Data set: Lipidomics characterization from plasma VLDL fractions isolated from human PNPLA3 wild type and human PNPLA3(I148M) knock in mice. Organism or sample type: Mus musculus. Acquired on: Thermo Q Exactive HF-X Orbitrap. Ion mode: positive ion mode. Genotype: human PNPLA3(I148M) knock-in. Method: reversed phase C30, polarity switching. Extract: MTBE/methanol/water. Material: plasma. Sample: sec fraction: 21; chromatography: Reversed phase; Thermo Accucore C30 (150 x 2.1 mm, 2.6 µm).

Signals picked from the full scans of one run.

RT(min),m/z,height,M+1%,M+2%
1.01,413.3235,1.3e5,-,-
1.01,319.1727,1.3e5,-,-
1.01,298.1860,1.2e5,-,-
1.01,531.3868,1.2e5,-,-
1.01,275.1100,1.2e5,-,-
1.01,412.2095,1.1e5,-,-
1.03,457.2770,1.8e5,-,-
1.03,244.0344,1.3e5,-,-
1.03,335.9780,1.1e5,-,-
1.03,488.6555,1.0e5,-,-
1.04,201.0733,3.9e5,-,-
1.04,203.0080,1.2e5,-,-
1.04,303.1411,1.2e5,-,-
1.06,215.0890,4.6e5,-,-
1.06,275.1462,4.4e5,-,-
1.06,259.1150,3.3e5,-,-
1.06,240.1444,1.9e5,-,-
1.06,240.1521,1.5e5,-,-
1.06,226.1648,1.3e5,-,-
1.06,251.1114,1.3e5,-,-
1.06,284.2065,1.1e5,-,-
1.06,270.1912,1.1e5,-,-
1.07,245.1355,3.9e5,-,-
1.07,200.0893,2.8e5,-,-
1.07,257.0994,2.4e5,-,-
1.07,296.1703,2.3e5,-,-
1.07,235.0941,2.0e5,-,-
1.07,201.0926,1.9e5,-,-
1.07,210.1340,1.5e5,-,-
1.07,254.1601,1.5e5,-,-
1.07,265.1044,1.3e5,-,-
1.07,333.1882,1.1e5,-,-
1.09,325.2484,4.5e5,-,-
1.09,255.1063,4.3e5,-,-
1.09,229.1047,3.7e5,-,-
1.09,289.1618,2.0e5,-,-
1.09,202.1437,1.9e5,-,-
1.09,216.0666,1.4e5,-,-
1.09,269.0994,1.1e5,-,-
1.09,290.2114,1.0e5,-,-
